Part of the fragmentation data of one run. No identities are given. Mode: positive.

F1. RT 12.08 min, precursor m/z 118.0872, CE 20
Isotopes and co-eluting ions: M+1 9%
118.086:100

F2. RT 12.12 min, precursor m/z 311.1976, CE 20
156.078:78 273.106:100 311.201:90

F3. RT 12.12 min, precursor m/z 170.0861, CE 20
83.061:18 95.061:34 96.068:90 97.076:17 109.076:33 124.088:100 126.103:24

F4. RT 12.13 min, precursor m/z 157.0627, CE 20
68.050:3 82.052:9 83.061:20 93.046:9 95.061:9 98.975:4 110.072:100 111.056:3 111.075:9

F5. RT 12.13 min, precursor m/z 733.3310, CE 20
733.339:100

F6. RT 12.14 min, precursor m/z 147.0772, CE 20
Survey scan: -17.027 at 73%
84.044:100

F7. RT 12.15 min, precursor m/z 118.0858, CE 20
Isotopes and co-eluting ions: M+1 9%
72.081:27 118.087:100

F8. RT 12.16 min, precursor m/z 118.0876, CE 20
118.087:100

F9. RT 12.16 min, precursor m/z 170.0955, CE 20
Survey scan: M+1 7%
68.050:10 83.060:13 95.061:14 96.068:100 97.075:23 109.076:40 124.087:85 125.073:9 125.092:11 126.103:25 170.093:40

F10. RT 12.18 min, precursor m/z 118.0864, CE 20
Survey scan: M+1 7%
72.081:28 118.087:100

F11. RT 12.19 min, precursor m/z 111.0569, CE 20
82.053:100

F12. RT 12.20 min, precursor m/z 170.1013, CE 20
81.045:10 83.061:19 95.060:19 96.068:100 97.076:27 109.077:41 124.088:62 126.104:11

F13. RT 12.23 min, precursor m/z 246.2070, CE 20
88.076:21 246.206:100

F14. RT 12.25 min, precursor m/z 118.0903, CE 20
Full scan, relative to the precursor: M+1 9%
118.087:100

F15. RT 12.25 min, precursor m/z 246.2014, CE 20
88.076:100

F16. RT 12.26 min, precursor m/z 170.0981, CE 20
83.060:15 95.060:27 96.068:100 97.076:26 109.076:48 124.088:64 125.072:9 126.104:20

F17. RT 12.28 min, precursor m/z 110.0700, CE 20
110.073:100

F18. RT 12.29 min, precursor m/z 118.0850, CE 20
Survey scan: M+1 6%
118.087:100

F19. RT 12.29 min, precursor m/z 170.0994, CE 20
68.049:10 83.060:15 95.060:28 96.068:100 97.075:17 109.077:37 124.088:61 126.103:20

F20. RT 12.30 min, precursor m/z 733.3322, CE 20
733.329:100

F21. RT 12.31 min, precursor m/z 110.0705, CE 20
82.053:100

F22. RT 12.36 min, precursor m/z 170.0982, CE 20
83.061:11 95.061:23 96.068:100 97.076:21 109.077:29 124.088:48 125.071:10 126.103:10

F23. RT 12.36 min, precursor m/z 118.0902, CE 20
72.081:29 118.087:100

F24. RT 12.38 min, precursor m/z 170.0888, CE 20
83.061:14 95.061:31 96.068:100 97.076:19 109.076:41 124.087:61 126.104:21

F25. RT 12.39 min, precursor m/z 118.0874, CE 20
118.087:100

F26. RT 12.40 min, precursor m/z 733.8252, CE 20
733.338:100

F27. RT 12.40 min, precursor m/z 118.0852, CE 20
118.087:100

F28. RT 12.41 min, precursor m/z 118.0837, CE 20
118.087:100

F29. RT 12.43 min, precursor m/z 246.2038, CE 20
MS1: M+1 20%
88.077:20 246.206:100

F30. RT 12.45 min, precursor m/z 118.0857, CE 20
118.087:100

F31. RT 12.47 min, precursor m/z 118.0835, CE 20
118.087:100

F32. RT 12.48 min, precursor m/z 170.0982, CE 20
81.044:10 83.061:16 95.061:28 96.068:100 97.076:15 109.076:45 124.088:46 125.072:9 126.103:14

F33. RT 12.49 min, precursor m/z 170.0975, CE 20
68.050:8 83.060:21 95.061:24 96.068:100 97.075:18 109.077:37 124.088:43 126.103:23 170.094:43

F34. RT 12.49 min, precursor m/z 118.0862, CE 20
72.081:30 118.086:100

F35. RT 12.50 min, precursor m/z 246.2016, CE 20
81.069:18 88.075:21 246.205:100

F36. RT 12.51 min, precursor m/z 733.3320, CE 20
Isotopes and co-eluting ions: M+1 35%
733.332:100

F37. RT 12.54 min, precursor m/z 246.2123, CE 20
88.075:100

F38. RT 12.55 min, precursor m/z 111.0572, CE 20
82.052:100

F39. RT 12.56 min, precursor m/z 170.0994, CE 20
68.050:12 83.061:17 95.061:29 96.068:100 97.076:27 109.077:45 124.087:56 126.103:19

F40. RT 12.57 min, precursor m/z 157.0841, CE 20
81.046:4 82.053:9 83.060:22 93.045:11 95.061:9 98.975:5 110.072:100 111.074:7

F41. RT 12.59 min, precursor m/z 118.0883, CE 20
118.087:100

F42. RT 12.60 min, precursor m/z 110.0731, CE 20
83.060:100

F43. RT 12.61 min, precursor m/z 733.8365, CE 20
733.336:100

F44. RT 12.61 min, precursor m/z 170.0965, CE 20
83.061:15 95.060:29 96.068:100 97.076:19 109.077:37 124.088:29 125.072:9 126.103:24 170.093:48

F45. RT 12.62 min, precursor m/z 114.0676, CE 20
70.065:100

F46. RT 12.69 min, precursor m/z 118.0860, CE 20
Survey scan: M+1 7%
118.087:100

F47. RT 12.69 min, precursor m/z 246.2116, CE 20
88.076:100 228.195:55

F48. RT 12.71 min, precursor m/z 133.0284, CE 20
86.097:100

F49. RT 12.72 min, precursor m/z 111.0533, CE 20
82.052:100

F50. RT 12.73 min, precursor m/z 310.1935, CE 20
130.052:8 223.113:6 273.109:9 295.169:100 296.172:23

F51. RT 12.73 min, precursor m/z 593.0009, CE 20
133.029:90 230.995:42 248.021:100 363.017:64

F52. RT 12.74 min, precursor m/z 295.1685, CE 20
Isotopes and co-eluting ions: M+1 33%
295.169:100

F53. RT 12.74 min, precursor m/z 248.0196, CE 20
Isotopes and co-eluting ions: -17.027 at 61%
88.076:33 116.002:50 133.029:100 228.195:28 246.206:81

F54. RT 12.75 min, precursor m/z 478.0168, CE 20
133.028:100

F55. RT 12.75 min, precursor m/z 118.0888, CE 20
118.087:100

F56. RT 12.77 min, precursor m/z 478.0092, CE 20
133.029:100 248.020:47

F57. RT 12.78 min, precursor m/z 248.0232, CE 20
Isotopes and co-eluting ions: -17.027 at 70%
116.001:53 133.028:100 246.205:62

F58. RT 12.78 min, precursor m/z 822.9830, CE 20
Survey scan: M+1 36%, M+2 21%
478.011:74 593.004:100

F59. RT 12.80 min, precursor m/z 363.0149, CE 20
133.028:100

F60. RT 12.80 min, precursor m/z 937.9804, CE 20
478.012:30 575.979:23 593.005:100 595.005:44 708.000:71

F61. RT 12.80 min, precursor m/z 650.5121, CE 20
133.028:96 248.020:100

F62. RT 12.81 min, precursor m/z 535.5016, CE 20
133.028:100

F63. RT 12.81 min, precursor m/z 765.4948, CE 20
133.029:83 593.008:100

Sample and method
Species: Homo sapiens
Mass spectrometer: Bruker Impact II QqTOF
Sample: clinical group: compensated NAFLD-related cirrhosis; method: HILIC; SeQuant ZIC-pHILIC Column; Bruker Impact II QqTOF; material: serum; chromatography: HILIC; SeQuant ZIC-pHILIC Column
Study: Cirrhosis-related metabolomics study
Repository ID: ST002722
